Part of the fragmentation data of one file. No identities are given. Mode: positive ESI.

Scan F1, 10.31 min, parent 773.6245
148.0256	26
184.0729	999
185.0762	146
210.7529	23
591.9768	26
631.5640	47
632.5673	552
773.6195	54

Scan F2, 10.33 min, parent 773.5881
184.0728	999
185.0760	95
632.5674	203

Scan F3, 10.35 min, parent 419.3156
57.0700	368
71.0855	999
76.0231	262
85.1009	977
109.0822	289
120.9613	325
149.0227	934

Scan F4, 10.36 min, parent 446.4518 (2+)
67.7296	85
74.0599	67
78.5293	78
80.2267	79
82.7006	71
91.2910	120
91.2957	101
107.5556	86
111.4808	82
148.5234	93
263.4244	94
343.5408	100
446.4500	999
704.5374	96

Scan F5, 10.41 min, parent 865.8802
60.9746	244
98.9219	235
119.9390	243
131.1643	269
135.0604	247
139.1082	289
341.3520	999
357.9291	289
396.7481	287
544.2047	314
565.7231	325
579.5784	977

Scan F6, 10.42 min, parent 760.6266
55.0266	22
57.0700	23
184.0728	999
227.1653	24
313.2719	39
339.2875	160
532.8870	30
563.5376	105
566.1953	28
619.5618	77

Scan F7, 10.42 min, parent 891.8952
119.0411	453
197.7671	413
341.3524	918
425.1103	513
535.2751	536
594.2578	580
605.5975	999

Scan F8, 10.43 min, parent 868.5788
82.9259	107
134.9104	144
184.0728	201
376.3219	138
434.8193	141
447.4675	145
711.5244	441
770.5995	999

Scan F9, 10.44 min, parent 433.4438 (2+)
68.6107	19
71.0855	22
90.2166	20
95.6960	20
162.9364	24
163.1278	22
201.1979	20
268.2985	114
276.2083	27
282.3263	22
296.8115	37
311.0294	27
312.2879	168
313.2929	34
314.3288	101
341.3516	126
424.4379	62
424.9326	65
425.4283	33
433.4425	999
862.8228	28

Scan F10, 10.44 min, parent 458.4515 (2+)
67.0953	92
109.0810	104
164.9306	101
203.7419	100
244.8969	121
262.9061	999
277.9718	117
288.9962	114
341.3529	264
393.8925	124
406.7112	100
433.2336	112
458.4518	384
537.7953	120

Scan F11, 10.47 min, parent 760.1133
61.9420	23
103.8746	24
146.9812	42
184.0728	999
286.7786	29
307.2721	33
341.9278	30
411.9653	27
532.6007	37
613.0441	39
619.5640	217
711.5284	40
712.5225	38

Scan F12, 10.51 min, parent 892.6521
130.0969	254
222.0035	315
264.2673	765
341.3506	999
342.3533	543
351.6745	282
516.0403	325
605.6002	552
606.6015	641
636.9362	307

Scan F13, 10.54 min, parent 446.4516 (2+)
81.0698	14
83.0854	11
83.9358	10
95.0852	13
97.1009	13
121.1005	14
149.1339	11
192.7019	10
261.9282	10
268.2990	81
269.3023	13
283.8031	21
287.3054	16
296.8105	54
297.3104	17
314.3279	74
314.8310	17
338.3046	123
341.3518	105
342.3547	17
415.9247	12
437.4448	92
437.9416	58
438.4379	26
446.4504	999
528.0325	11
554.6006	14
567.6411	12

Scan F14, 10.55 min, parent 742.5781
121.1479	292
144.1290	270
190.7737	271
250.0019	252
250.1772	259
338.1485	251
351.2881	999
666.9843	365

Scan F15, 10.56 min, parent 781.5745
108.0995	176
332.1201	174
350.1400	177
407.3025	178
771.4012	201
781.5824	999

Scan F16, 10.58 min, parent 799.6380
139.0280	24
184.0728	999
185.0761	86
362.2520	24
658.5815	46
799.6360	47

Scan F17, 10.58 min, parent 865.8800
169.9194	281
341.3512	999
391.1430	268
579.5785	449
705.0375	264
788.5636	274
865.8712	339

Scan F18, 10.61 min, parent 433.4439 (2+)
60.6383	13
67.5974	14
70.6334	16
71.0855	33
74.0598	22
75.2845	20
77.3094	16
81.0701	18
85.1006	16
124.0922	20
167.8232	21
268.2998	104
287.3066	27
296.8101	36
305.8186	21
312.2884	145
314.3275	58
341.3522	126
363.5231	20
424.4359	67
424.9343	105
425.4296	21
433.4426	999
703.6517	21

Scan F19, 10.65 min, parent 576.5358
64.0431	639
134.1236	828
316.7544	999
333.2025	784
461.4152	720

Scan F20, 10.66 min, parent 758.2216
73.0468	89
85.9655	22
91.0572	50
149.0444	122
167.0544	137
171.8787	31
184.0728	60
221.0840	85
225.0426	130
228.7987	31
239.0943	212
281.0495	143
285.0108	40
295.1017	57
299.0605	999
341.0165	37
344.9728	41
355.0677	282
359.0274	366
373.0809	38
415.0354	279
429.0876	283
460.1702	32
475.0004	35
500.9818	34
503.1050	211

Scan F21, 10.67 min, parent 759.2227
73.0471	108
91.0572	78
149.0452	133
167.0545	242
178.0978	40
184.0727	62
221.0855	95
222.0857	42
225.0429	109
226.0435	59
239.0942	249
240.0952	66
281.0509	97
282.0527	52
299.0611	999
300.0608	520
355.0692	277
356.0700	228
359.0271	302
360.0273	290
415.0348	172
416.0367	229
429.0865	262
430.0864	294
466.1948	43
503.1053	111
504.1068	312
759.2131	49

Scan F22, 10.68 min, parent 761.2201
73.0467	102
149.0440	164
167.0549	168
184.0727	999
185.0767	169
239.0933	205
240.0939	113
281.0493	130
299.0607	673
300.0617	660
301.0597	515
302.0597	199
356.0714	157
357.0673	157
359.0262	147
360.0251	178
361.0254	312
362.0246	207
416.0341	174
417.0302	135
418.0349	121
430.0868	204
431.0881	137
432.0847	200
504.1043	130
505.1042	140
506.1026	319
620.5671	450

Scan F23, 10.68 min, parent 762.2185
184.0729	999

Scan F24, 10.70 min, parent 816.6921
184.0728	999
185.0764	69
186.0770	54

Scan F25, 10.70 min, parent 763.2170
184.0728	999
185.0764	110

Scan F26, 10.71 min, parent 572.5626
54.0380	620
97.9009	677
138.1791	860
141.0119	839
188.0477	829
213.1502	999
229.1960	831
358.3779	905
466.8996	948

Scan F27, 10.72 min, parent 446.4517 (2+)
69.0697	15
74.0599	12
81.0697	9
95.0852	8
97.1010	10
109.1008	10
111.6109	10
121.1015	9
192.7004	17
268.2989	118
269.3031	14
283.8031	11
287.3051	19
296.8089	60
297.3104	25
305.8163	12
314.3285	65
314.8305	27
338.3037	139
338.3416	12
339.3071	18
341.3515	115
342.3561	15
437.4442	62
437.9408	53
438.4391	14
446.4505	999
554.5953	22

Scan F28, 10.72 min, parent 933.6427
86.0963	323
119.9225	258
169.9934	281
302.3292	332
353.0542	272
529.3878	366
634.4689	382
776.5875	710
835.6520	999

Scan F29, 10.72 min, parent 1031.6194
197.1764	239
454.7387	229
586.1456	216
595.2637	263
596.2878	233
835.6575	999
913.1339	240
1004.7734	268

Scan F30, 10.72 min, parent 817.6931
184.0728	999
185.0763	141
186.0773	25

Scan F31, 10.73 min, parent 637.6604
65.0026	52
156.8784	63
252.2674	71
329.2740	70
552.9636	81
637.6565	999

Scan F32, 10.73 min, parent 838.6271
86.0966	465
146.9812	805
175.7926	346
184.0725	999
206.9217	382
310.9038	350
312.9567	321
655.5612	595
779.5558	407
838.6339	711

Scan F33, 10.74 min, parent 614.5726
54.9356	684
57.7756	750
65.2009	718
89.4637	869
126.6732	847
138.7020	961
226.6155	959
346.4124	999
447.9638	978

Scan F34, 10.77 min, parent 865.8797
74.0109	362
127.0999	307
171.9621	402
267.0200	349
341.3514	999
671.0050	336
865.8725	605

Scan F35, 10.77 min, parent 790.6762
184.0728	999
185.0765	43
186.0774	26

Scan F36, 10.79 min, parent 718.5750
81.0697	55
101.9287	49
121.0741	52
124.0557	47
202.9381	47
311.2157	52
327.2885	999
392.2906	215
440.2425	51
453.1080	51
489.5241	47
499.9919	47
503.9892	52
577.5539	61
606.1912	65
654.3153	54

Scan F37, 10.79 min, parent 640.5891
56.0612	737
78.9573	777
78.9619	814
99.9037	802
172.9499	852
212.2717	999
419.3340	949

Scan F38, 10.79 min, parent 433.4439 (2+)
60.4306	35
62.9129	38
63.6624	37
79.0744	40
96.7906	41
104.3463	41
105.3974	49
115.9288	40
117.8656	43
119.1121	43
149.3940	38
157.6670	49
204.4878	46
268.2997	108
273.7446	40
296.8087	63
312.2875	145
314.3287	74
341.3508	125
406.6669	47
424.4386	104
433.4423	999
597.7104	48
782.5032	63

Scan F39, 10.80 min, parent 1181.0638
125.9382	66
158.8195	71
313.2733	999
325.1483	70
339.2888	539
459.0013	83
551.5000	171
577.5160	565
643.1985	83
684.0989	82

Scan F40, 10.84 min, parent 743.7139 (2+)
102.6309	80
134.6294	66
215.8191	93
347.5397	72
446.4502	999
446.9498	336
633.5139	82
1128.4989	112
1288.8069	96

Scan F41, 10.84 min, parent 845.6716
78.9388	133
118.0793	157
184.0727	999
185.0762	253
186.0771	200
432.6788	207
479.2817	172
570.8096	201

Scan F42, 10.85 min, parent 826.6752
133.8923	48
184.0729	803
252.2675	144
260.2283	50
264.2672	999
268.9454	46
282.2775	86
475.2926	65
588.8917	60
611.6827	58
616.5957	178
628.6004	641
630.6139	124
646.6143	248
808.6584	123

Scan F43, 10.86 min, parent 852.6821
61.2046	42
62.8887	44
70.3894	38
72.7418	41
97.1689	57
98.4903	47
152.3843	46
184.0730	999
852.6723	83

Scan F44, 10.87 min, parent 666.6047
81.0453	890
122.9856	799
144.0449	930
195.2346	971
199.9296	999

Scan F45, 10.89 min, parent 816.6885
184.0728	999

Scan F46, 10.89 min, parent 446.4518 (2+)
74.0599	28
83.0852	16
108.2170	10
135.1163	14
191.1025	11
194.4464	12
268.2992	115
269.3015	12
283.8033	19
296.8108	49
297.3137	12
314.3279	54
314.8306	33
338.3046	152
339.3093	21
341.3507	130
361.9193	11
391.1647	11
415.9261	12
416.4250	11
428.9322	22
437.4433	65
437.9398	69
438.4403	27
446.4504	999
486.9575	12
554.5984	18
633.5025	11

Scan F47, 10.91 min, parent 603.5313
55.0631	668
297.0202	870
303.1640	817
378.4619	897
603.5315	999

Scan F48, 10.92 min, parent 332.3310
99.9205	32
101.0394	35
104.0374	34
126.1484	40
128.0787	34
149.0593	276
160.0957	45
177.0145	38
186.8077	36
187.1935	35
200.8143	40
200.8336	38
219.1713	48
259.1889	85
332.3301	999

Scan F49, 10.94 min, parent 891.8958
108.8491	250
156.1343	259
249.2129	279
341.3511	979
511.5459	308
579.8231	330
605.5938	999
891.8890	393

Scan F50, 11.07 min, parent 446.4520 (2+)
70.1592	20
75.0879	22
94.6624	22
102.6170	21
107.0481	21
132.2737	27
147.8274	23
148.2596	27
152.7200	22
268.2993	87
296.8070	36
314.3290	94
314.8301	35
338.3043	96
341.3523	73
357.7168	25
437.4471	70
437.9431	73
446.4503	999
491.0793	26

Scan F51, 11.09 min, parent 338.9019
53.6382	23
58.5149	30
62.6272	30
75.3465	29
94.8265	30
142.9476	999

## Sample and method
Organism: Homo sapiens
MS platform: Thermo Q Exactive Orbitrap
Material: prostate cancer cells
Extract: butanol-methanol 1:1
Strain: CWR22res
Genotype: THEM6 overexpression
Sample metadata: chromatography: Reversed phase; Acquity CSH C18 (100 x 2.1mm, 1.7um); condition: CWR22res_T6_OE
Study: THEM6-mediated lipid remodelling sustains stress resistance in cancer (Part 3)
